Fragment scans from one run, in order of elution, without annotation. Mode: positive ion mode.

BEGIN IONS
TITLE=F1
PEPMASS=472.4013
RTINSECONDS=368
93.073 9
136.066 10
175.118 7
218.143 9
227.123 7
233.074 9
273.215 7
301.147 8
371.155 7
411.876 8
421.929 9
441.755 18
469.277 7
472.400 100
END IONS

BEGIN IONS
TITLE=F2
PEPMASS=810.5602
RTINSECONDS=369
133.086 41
133.989 29
148.081 23
163.111 23
210.114 22
248.215 26
325.180 27
335.124 21
362.942 20
577.674 22
604.728 27
637.024 20
734.663 22
810.562 100
END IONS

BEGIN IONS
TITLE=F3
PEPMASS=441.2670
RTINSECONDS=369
156.037 3
166.085 3
265.131 4
291.234 6
361.201 3
367.189 4
382.108 3
430.264 4
432.290 3
438.251 10
438.761 3
438.791 4
439.267 3
441.264 100
END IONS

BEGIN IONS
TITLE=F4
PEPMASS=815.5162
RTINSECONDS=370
214.126 1
257.972 1
323.155 1
417.208 1
479.254 1
517.321 1
541.845 1
585.208 1
610.104 2
654.309 1
664.232 1
792.321 2
811.545 4
815.511 100
END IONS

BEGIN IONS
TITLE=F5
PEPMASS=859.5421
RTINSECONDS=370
174.098 3
402.307 3
530.311 3
571.120 3
639.613 3
697.003 3
736.941 3
743.422 4
748.859 3
761.487 3
793.814 3
855.581 5
856.591 7
859.536 100
END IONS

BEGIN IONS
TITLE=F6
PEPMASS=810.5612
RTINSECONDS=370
185.128 19
187.099 22
226.952 25
247.198 30
264.985 18
273.218 17
291.231 28
309.198 17
383.066 19
680.395 21
761.075 17
773.036 17
807.041 21
810.558 100
END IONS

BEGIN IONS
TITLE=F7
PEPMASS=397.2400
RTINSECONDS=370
124.084 10
164.897 9
189.051 11
242.212 9
274.892 10
300.915 14
319.868 9
328.926 10
330.936 9
359.209 12
394.249 10
394.728 9
395.126 10
397.240 100
END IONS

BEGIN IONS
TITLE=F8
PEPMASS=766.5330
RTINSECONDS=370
133.084 21
135.000 17
149.097 18
178.112 20
247.199 32
248.208 19
269.962 17
275.242 21
416.233 18
439.170 17
492.896 23
750.532 22
764.043 17
766.528 100
END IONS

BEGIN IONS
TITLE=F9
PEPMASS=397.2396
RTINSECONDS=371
133.086 7
155.096 7
176.065 7
189.041 7
271.134 9
301.142 12
351.156 7
354.221 8
391.191 10
394.218 8
394.728 8
395.247 9
395.284 7
397.235 100
END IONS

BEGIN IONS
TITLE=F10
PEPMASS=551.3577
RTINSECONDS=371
127.038 6
149.898 5
171.061 5
187.075 5
189.067 5
288.916 11
311.281 5
343.029 5
425.210 7
427.075 5
529.253 6
533.263 6
549.302 5
551.355 100
END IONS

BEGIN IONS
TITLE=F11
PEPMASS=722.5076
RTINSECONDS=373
131.077 8
147.080 8
247.202 9
287.139 7
291.228 8
301.143 9
330.137 9
417.062 10
431.186 8
441.300 8
670.407 10
674.800 8
705.475 28
722.503 100
END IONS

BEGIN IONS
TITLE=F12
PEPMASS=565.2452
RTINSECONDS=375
158.966 3
288.924 4
301.138 6
302.141 4
311.252 6
313.269 5
459.188 4
479.211 4
522.227 5
547.232 6
548.234 5
550.219 12
551.214 6
565.245 100
END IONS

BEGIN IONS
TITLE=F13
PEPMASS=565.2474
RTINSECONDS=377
459.222 5
463.205 7
478.230 7
493.225 15
521.219 32
522.219 20
524.234 5
525.273 5
536.241 12
537.247 7
547.231 6
550.220 36
551.226 20
565.244 100
END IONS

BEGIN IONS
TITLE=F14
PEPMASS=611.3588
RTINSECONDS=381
239.242 12
319.234 11
393.032 11
423.857 12
457.347 10
474.262 10
481.294 9
524.243 13
563.153 10
567.246 9
593.820 9
596.259 10
609.374 9
611.352 100
END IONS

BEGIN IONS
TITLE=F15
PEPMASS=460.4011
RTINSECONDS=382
121.098 41
175.081 41
209.117 42
309.045 41
309.678 41
315.181 100
337.151 38
361.972 39
375.030 39
377.192 67
414.162 43
419.211 44
441.320 64
458.286 42
END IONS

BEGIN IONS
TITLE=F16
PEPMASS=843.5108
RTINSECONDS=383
105.070 7
214.216 8
241.108 7
270.233 8
553.845 8
615.711 7
688.278 8
689.150 7
739.104 8
747.836 7
771.511 7
778.519 7
841.504 10
843.507 100
END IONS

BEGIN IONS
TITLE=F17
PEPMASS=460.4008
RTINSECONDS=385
109.059 2
113.062 2
133.088 2
215.089 2
315.182 2
323.220 2
337.157 6
375.150 2
377.193 3
417.465 2
419.179 2
430.249 2
442.331 3
460.398 100
END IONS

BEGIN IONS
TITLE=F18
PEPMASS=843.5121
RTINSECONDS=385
123.077 6
158.964 12
220.927 7
233.189 6
257.110 6
319.164 6
393.806 5
494.807 7
606.149 7
704.385 8
785.482 6
796.290 6
840.549 7
843.507 100
END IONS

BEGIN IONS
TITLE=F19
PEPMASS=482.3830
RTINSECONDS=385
121.065 9
133.088 11
165.093 16
177.111 14
191.109 8
209.116 13
221.139 8
291.231 10
335.254 7
359.207 26
395.313 23
396.319 8
479.271 16
482.382 100
END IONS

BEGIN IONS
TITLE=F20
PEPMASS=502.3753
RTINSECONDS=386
121.066 17
133.087 23
177.112 25
247.205 34
265.170 23
315.000 16
359.209 86
361.213 17
437.240 17
485.348 100
485.418 17
486.352 41
500.366 16
502.370 59
END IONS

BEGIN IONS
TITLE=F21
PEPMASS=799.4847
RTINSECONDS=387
241.937 2
314.266 2
401.178 2
518.145 2
535.683 2
551.513 2
595.208 2
689.286 2
691.262 2
748.342 2
795.534 4
796.452 2
796.535 5
799.481 100
END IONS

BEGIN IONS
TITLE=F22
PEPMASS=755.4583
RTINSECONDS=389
364.160 5
382.093 5
449.342 5
553.148 5
557.650 5
582.295 5
585.271 5
706.991 4
711.321 5
714.935 6
725.055 5
751.519 5
752.466 4
755.454 100
END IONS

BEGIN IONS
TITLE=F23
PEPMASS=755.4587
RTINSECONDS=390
129.997 3
226.958 4
484.261 2
485.299 3
523.382 2
539.204 2
575.433 2
665.259 2
666.785 3
689.411 2
739.705 2
751.531 4
752.541 3
755.455 100
END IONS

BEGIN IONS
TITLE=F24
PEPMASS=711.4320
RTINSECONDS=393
107.968 3
272.243 3
284.904 3
408.784 3
424.905 3
425.227 2
442.341 3
471.379 2
656.006 3
693.022 2
707.492 3
708.481 4
709.476 3
711.429 100
END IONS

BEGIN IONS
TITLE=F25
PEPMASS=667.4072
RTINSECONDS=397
170.111 4
257.088 4
259.121 5
288.916 6
301.129 5
304.190 4
322.240 5
327.099 5
341.243 4
490.830 5
521.307 5
602.176 5
661.230 4
667.399 100
END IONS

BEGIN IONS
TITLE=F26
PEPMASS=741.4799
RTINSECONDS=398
151.053 11
158.963 8
173.046 10
198.077 8
226.952 8
259.157 8
386.212 10
602.254 10
638.197 8
654.344 9
668.188 8
737.514 14
738.513 8
741.476 100
END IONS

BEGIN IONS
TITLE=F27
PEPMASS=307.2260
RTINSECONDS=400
97.099 4
121.017 3
161.870 4
230.881 4
258.128 4
259.112 3
266.139 3
287.166 3
294.197 4
297.126 3
298.139 4
305.155 26
305.242 7
307.223 100
END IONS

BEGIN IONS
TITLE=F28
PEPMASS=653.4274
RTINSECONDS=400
107.962 7
170.090 6
182.027 8
201.114 6
227.126 6
280.134 6
294.897 7
371.197 9
374.236 8
457.227 9
553.241 6
582.847 8
646.730 7
653.423 100
END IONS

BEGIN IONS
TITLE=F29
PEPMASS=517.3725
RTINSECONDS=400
155.070 10
219.090 11
226.949 15
235.134 19
236.152 11
310.940 10
367.136 10
384.083 11
398.166 10
441.291 13
456.189 10
485.794 10
515.421 14
517.371 100
END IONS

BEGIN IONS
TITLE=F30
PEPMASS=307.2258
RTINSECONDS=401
99.868 2
115.082 2
149.023 2
170.007 2
200.851 2
222.192 2
223.094 1
227.891 1
244.242 2
247.040 1
247.895 2
286.967 1
305.161 10
307.225 100
END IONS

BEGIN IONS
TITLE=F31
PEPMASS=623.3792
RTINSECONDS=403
148.187 3
176.078 3
226.946 3
271.153 3
307.223 4
329.165 3
337.228 5
357.220 3
379.390 3
387.402 3
460.449 5
620.430 6
621.401 4
623.375 100
END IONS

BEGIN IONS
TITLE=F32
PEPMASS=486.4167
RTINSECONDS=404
64.973 3
125.050 4
144.107 3
316.896 3
330.213 3
348.889 4
401.660 4
407.168 4
407.208 5
420.026 4
424.976 3
470.248 3
484.747 3
486.415 100
END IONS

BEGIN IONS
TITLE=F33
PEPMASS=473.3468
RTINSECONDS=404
236.149 9
251.082 9
292.904 11
297.219 11
307.231 9
326.272 8
364.897 9
385.247 10
389.218 8
442.764 10
457.317 8
470.800 10
471.288 8
473.349 100
END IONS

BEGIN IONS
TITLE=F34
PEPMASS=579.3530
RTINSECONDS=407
218.008 4
273.054 3
283.107 5
308.223 4
337.208 4
475.173 3
513.305 4
532.579 4
535.734 4
559.452 3
576.394 5
576.433 3
577.134 5
579.351 100
END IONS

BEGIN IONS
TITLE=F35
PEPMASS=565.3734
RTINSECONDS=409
135.053 3
226.950 6
260.248 3
287.153 3
313.274 7
362.922 5
390.775 3
532.516 5
545.763 3
549.480 4
550.524 5
562.402 4
563.870 3
565.371 100
END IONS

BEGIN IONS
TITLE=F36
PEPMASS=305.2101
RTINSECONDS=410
147.121 6
156.039 8
200.866 6
211.024 11
211.146 6
219.167 6
241.052 6
281.154 6
303.147 8
305.209 100
END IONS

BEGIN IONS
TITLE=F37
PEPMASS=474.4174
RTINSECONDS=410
126.029 7
144.112 7
175.060 6
206.973 6
236.151 6
303.136 6
324.219 7
373.056 6
379.181 7
387.191 7
427.792 9
471.345 7
471.781 8
474.415 100
END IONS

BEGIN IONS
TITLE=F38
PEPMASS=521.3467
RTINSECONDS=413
142.057 8
182.939 7
197.973 8
205.159 7
237.104 7
287.156 10
317.205 13
379.177 7
381.195 7
395.165 7
421.210 8
453.189 12
518.358 9
521.341 100
END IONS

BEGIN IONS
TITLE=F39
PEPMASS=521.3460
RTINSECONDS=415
104.105 9
232.059 8
317.198 13
384.746 8
385.203 11
409.077 9
410.265 9
463.286 9
465.022 9
510.000 8
515.335 9
519.260 10
519.316 9
521.344 100
END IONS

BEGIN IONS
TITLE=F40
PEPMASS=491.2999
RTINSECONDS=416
153.050 8
243.152 7
268.952 7
288.920 14
307.207 8
330.676 7
336.152 8
345.150 7
393.052 7
408.177 8
430.195 7
435.212 7
436.708 8
491.297 100
END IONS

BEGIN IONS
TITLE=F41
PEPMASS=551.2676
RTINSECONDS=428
421.235 3
423.263 2
436.256 2
461.239 2
461.271 3
479.277 2
508.245 2
522.228 2
523.271 4
524.273 4
533.254 4
534.259 2
549.247 2
551.265 100
END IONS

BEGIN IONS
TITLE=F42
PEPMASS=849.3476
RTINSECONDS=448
226.953 14
407.148 9
469.154 9
570.288 9
711.775 9
775.723 10
797.323 9
799.961 10
845.367 9
846.352 10
846.831 18
846.890 14
847.845 16
849.343 100
END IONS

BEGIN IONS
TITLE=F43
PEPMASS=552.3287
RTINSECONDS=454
107.085 9
108.047 9
131.949 11
178.117 11
228.129 10
249.141 10
395.213 9
509.782 11
522.281 10
533.267 15
549.351 19
549.848 10
550.345 18
552.326 100
END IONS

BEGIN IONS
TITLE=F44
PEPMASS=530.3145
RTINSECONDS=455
133.092 12
154.066 10
249.150 9
284.156 10
304.218 11
361.185 10
418.128 10
447.223 12
479.812 10
499.133 16
519.333 9
527.305 16
528.334 10
530.315 100
END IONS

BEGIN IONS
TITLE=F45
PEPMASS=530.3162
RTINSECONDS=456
169.198 9
185.134 10
254.919 9
255.135 9
335.255 9
337.186 9
347.174 10
465.199 10
471.129 9
527.387 9
527.811 10
527.849 11
528.320 12
530.314 100
END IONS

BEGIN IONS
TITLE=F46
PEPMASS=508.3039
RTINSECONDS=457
119.046 9
189.045 9
227.168 8
272.052 10
310.011 10
345.333 9
434.249 9
452.977 9
460.309 12
478.305 9
497.309 9
504.831 10
506.317 16
508.300 100
END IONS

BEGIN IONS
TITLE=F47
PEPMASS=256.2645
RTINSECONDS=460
111.080 6
135.113 6
139.112 7
192.183 7
195.912 5
201.173 6
203.952 7
214.149 8
238.224 6
256.262 100
END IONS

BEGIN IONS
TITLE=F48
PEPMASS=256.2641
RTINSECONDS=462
102.091 2
123.080 2
132.125 2
139.150 2
149.131 2
189.103 2
194.131 2
223.011 2
228.087 2
232.933 2
239.150 2
240.276 2
242.783 2
256.263 100
END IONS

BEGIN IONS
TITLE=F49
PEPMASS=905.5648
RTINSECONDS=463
226.952 7
288.922 9
335.988 6
490.090 6
520.572 6
641.921 8
644.278 7
703.804 7
765.640 6
839.698 6
846.861 8
901.605 8
902.611 6
905.553 100
END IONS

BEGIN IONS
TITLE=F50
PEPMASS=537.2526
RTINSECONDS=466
258.865 7
410.218 6
435.215 9
436.222 6
437.236 9
449.197 10
465.277 7
466.673 7
480.214 8
509.252 23
521.513 9
528.229 8
535.323 10
537.249 100
END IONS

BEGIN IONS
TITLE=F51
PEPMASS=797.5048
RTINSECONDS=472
167.087 10
226.951 12
249.131 11
315.099 21
400.314 11
552.482 14
557.440 11
583.306 41
584.315 14
733.484 12
779.510 13
781.508 12
795.490 27
797.502 100
END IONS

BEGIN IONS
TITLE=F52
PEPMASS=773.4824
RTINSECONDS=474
135.053 7
186.085 7
224.202 7
227.030 7
272.200 8
325.241 7
338.276 9
498.910 16
566.879 10
634.875 14
636.240 8
637.099 8
771.484 28
773.481 100
END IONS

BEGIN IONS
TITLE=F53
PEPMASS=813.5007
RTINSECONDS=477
201.031 6
357.151 12
358.153 8
385.110 8
387.128 6
429.169 6
445.172 22
446.173 6
471.214 16
485.251 7
599.305 14
625.350 13
811.474 6
813.498 100
END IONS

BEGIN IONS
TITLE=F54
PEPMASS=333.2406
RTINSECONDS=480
118.899 5
134.986 5
230.957 4
235.126 5
265.971 8
274.115 5
276.168 6
288.230 5
295.221 7
312.198 4
313.268 5
316.195 5
331.094 5
333.240 100
END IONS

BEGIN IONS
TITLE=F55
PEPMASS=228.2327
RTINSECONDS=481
97.976 10
119.044 9
131.002 7
140.973 8
145.934 7
147.116 11
149.078 6
153.124 7
158.962 8
228.232 100
END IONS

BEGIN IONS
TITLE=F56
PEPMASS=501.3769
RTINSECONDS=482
126.987 10
135.088 9
151.097 8
226.950 12
250.241 8
293.184 9
325.212 11
333.171 10
422.911 10
423.255 8
465.306 9
483.381 10
499.217 8
501.375 100
END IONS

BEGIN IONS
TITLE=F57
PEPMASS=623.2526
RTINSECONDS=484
192.057 6
324.226 6
397.234 6
448.263 5
491.207 15
492.207 20
492.253 5
501.225 8
536.244 10
537.246 6
551.267 7
564.226 5
607.448 7
623.250 100
END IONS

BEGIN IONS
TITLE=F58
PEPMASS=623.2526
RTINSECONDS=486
446.243 7
478.229 6
491.204 16
492.210 7
502.221 5
503.206 5
504.212 5
520.239 4
536.235 17
537.236 6
563.239 5
564.242 4
606.454 4
623.250 100
END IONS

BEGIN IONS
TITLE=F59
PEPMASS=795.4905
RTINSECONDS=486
185.042 12
291.188 14
315.107 12
357.149 10
445.291 10
469.206 9
509.274 11
550.361 11
581.292 58
582.297 14
595.298 11
664.294 11
793.432 13
795.487 100
END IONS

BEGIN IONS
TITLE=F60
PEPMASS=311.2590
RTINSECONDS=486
153.124 5
183.135 10
202.094 7
207.092 7
216.084 5
222.095 5
228.074 7
237.100 6
251.117 100
251.236 9
252.121 9
273.111 8
279.228 10
309.130 5
END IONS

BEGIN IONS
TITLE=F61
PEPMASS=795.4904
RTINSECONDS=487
149.134 8
180.086 8
226.951 11
357.151 15
429.163 8
456.236 6
491.296 6
494.572 8
581.289 40
582.292 16
760.038 7
793.441 7
793.544 8
795.484 100
END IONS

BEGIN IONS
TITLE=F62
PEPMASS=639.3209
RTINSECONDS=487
333.236 15
415.900 11
465.214 11
479.254 12
488.243 12
534.265 14
546.229 14
551.264 11
553.272 19
565.280 18
579.295 26
580.303 15
637.267 27
639.316 100
END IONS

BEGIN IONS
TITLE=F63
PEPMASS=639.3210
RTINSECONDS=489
333.239 31
334.244 7
399.238 8
507.278 5
547.232 5
552.269 17
559.413 6
565.276 10
567.288 6
577.234 6
579.287 6
580.299 12
637.268 12
639.316 100
END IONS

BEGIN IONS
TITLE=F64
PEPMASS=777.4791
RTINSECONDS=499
173.086 9
259.093 9
291.193 13
371.257 20
465.290 8
495.289 15
509.272 29
510.268 17
516.340 8
518.880 8
737.223 9
758.263 11
775.488 9
777.474 100
END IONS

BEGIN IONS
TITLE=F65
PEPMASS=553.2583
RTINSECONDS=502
131.034 4
352.882 4
398.898 3
403.050 3
403.290 3
419.189 5
447.274 3
509.992 4
516.828 3
540.906 4
550.642 5
550.792 4
551.354 34
553.255 100
END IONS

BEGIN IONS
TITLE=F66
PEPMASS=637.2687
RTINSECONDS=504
306.789 3
430.917 4
477.222 5
491.206 9
492.208 6
501.213 4
521.213 4
536.241 11
537.241 7
563.222 7
618.446 3
620.457 3
635.463 4
637.263 100
END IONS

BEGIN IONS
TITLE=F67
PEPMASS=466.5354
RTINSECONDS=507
146.121 5
152.060 4
165.169 4
242.280 4
262.919 7
316.029 5
328.934 4
423.159 11
425.159 11
446.252 5
463.746 4
464.292 6
464.402 4
466.535 100
END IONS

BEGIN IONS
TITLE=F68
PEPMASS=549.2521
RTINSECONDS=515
166.096 4
288.925 6
433.193 4
439.233 5
464.770 3
481.258 4
502.277 4
511.471 4
520.214 7
521.255 5
522.259 6
523.266 5
547.384 4
549.250 100
END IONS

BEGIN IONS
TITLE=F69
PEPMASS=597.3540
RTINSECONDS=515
215.144 15
216.925 29
301.178 15
309.174 19
313.279 13
421.811 16
509.268 17
516.276 14
518.381 16
524.277 15
563.380 18
573.773 15
595.378 57
597.351 100
END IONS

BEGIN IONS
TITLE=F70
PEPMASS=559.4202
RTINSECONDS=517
220.938 8
232.126 8
267.118 11
277.148 9
288.921 10
320.193 9
324.334 8
337.274 9
352.903 16
465.401 8
502.415 8
545.455 9
557.251 8
559.418 100
END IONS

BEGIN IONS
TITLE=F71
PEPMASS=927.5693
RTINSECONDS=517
226.946 15
249.210 10
340.079 10
340.285 10
381.327 9
405.135 9
657.332 21
658.792 10
665.768 13
671.315 10
765.497 13
849.690 10
925.544 34
927.564 100
END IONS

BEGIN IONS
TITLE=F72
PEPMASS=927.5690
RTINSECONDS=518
204.108 8
226.947 7
260.922 8
373.269 13
512.287 8
627.188 6
657.349 26
672.998 7
673.326 8
828.441 8
923.009 9
925.425 6
925.549 15
927.564 100
END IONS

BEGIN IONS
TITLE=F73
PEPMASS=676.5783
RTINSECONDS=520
209.086 4
265.149 5
293.180 4
311.299 7
348.280 14
351.286 100
352.291 12
357.280 5
503.431 7
503.923 4
512.430 6
537.369 5
643.506 6
673.411 5
END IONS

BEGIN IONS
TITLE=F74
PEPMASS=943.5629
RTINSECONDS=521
201.034 10
258.069 9
347.097 13
363.096 21
477.155 13
520.215 11
593.358 10
657.346 20
729.366 44
730.370 18
731.379 12
925.543 10
926.542 9
943.557 100
END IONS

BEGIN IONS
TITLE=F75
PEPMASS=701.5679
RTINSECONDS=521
135.000 7
236.927 6
371.147 7
373.269 100
374.272 13
386.827 8
480.685 9
485.190 6
498.888 7
527.196 7
577.024 9
650.431 7
662.055 6
662.962 7
END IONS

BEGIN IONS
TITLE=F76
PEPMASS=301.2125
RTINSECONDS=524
125.099 5
125.130 6
127.149 6
163.150 8
200.175 5
239.231 5
240.235 7
245.080 6
251.117 5
256.221 6
257.243 13
258.251 44
259.260 9
301.210 100
END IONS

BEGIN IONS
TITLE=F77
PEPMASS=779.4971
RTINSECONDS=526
311.263 8
335.219 6
437.195 7
461.245 6
469.286 7
470.280 7
479.342 7
495.287 12
509.269 14
511.278 9
709.709 6
777.473 37
777.545 47
779.493 100
END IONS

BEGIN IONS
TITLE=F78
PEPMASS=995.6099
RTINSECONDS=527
155.066 8
201.106 12
211.091 9
223.095 11
288.923 9
352.083 8
367.121 8
453.166 8
682.802 11
768.325 8
833.341 8
857.657 8
993.579 16
995.605 100
END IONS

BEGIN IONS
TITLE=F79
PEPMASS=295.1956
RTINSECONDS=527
109.099 11
123.117 10
137.131 10
142.122 11
160.135 33
167.028 11
173.162 13
221.229 14
226.257 12
239.238 23
257.248 100
275.208 13
293.242 22
295.197 28
END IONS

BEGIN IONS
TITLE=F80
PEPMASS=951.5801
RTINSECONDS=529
251.935 6
270.970 8
325.252 6
401.749 7
419.301 6
424.911 6
750.533 6
881.599 6
947.577 7
947.635 8
948.643 6
949.616 7
949.828 6
951.580 100
END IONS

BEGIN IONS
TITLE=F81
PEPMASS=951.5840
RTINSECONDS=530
226.952 7
297.233 8
311.260 6
360.746 7
364.958 7
424.903 6
438.324 7
609.804 6
668.816 6
731.296 7
774.570 6
863.740 9
948.597 10
951.582 100
END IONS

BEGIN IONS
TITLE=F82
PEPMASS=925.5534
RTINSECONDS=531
219.067 4
226.948 4
326.250 3
561.443 3
571.987 3
657.341 7
658.351 6
763.497 3
781.376 3
922.010 37
923.010 10
923.531 4
924.023 7
925.551 100
END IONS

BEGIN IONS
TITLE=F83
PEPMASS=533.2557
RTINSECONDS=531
227.162 4
434.252 8
435.255 7
447.212 8
459.224 5
461.224 6
461.272 12
474.241 6
505.256 7
506.227 7
507.271 15
519.230 4
531.304 6
533.254 100
END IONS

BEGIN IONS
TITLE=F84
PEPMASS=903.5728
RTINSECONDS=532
141.122 22
201.112 33
223.205 34
226.949 22
311.258 100
312.258 42
325.236 61
345.148 24
561.450 78
562.456 52
579.458 70
580.466 44
723.510 24
839.493 35
END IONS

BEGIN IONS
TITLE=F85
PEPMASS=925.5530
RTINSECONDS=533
158.962 7
327.229 8
401.924 7
546.382 7
640.309 7
657.353 16
658.347 10
671.310 10
677.975 7
877.264 7
922.015 49
923.011 18
923.544 7
925.554 100
END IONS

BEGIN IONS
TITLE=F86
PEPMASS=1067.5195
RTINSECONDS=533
533.256 40
534.258 20
535.271 100
536.273 41
537.278 4
END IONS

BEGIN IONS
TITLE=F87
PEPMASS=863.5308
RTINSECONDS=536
209.080 10
235.092 11
477.387 12
490.271 10
506.317 10
579.236 15
580.239 11
581.249 10
584.396 11
714.031 12
859.545 20
860.602 11
861.422 11
863.525 100
END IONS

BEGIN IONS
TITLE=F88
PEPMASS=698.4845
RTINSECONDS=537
217.060 4
226.951 6
362.918 5
424.788 4
424.890 6
481.261 4
492.892 4
522.449 12
523.446 9
537.398 5
640.395 4
659.432 4
696.973 5
698.482 100
END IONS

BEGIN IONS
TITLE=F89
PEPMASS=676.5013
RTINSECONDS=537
209.195 9
238.245 26
256.265 29
352.157 8
438.428 8
464.446 14
482.457 36
483.458 21
500.465 100
501.471 19
658.483 11
659.482 10
674.530 9
676.501 20
END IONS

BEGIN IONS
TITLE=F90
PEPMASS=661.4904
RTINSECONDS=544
140.069 7
322.061 7
359.243 8
362.302 9
437.212 7
451.344 11
455.281 7
492.879 7
612.259 7
646.578 8
658.364 9
659.412 10
659.558 10
661.486 100
END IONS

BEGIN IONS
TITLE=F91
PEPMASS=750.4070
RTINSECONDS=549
132.989 8
217.189 9
226.951 19
231.190 9
243.944 9
454.411 9
495.288 13
693.334 16
694.366 9
709.380 100
710.382 30
711.379 34
712.379 37
729.753 9
END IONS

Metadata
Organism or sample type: Cyanobacteria
Mass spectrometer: maXis
Study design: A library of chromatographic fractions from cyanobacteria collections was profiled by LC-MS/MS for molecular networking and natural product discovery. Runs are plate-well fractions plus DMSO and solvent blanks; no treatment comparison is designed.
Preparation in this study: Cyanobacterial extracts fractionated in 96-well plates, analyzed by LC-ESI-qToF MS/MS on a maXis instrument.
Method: LC-ESI-qToF MS/MS, maXis
Dataset: Cyanobacteria
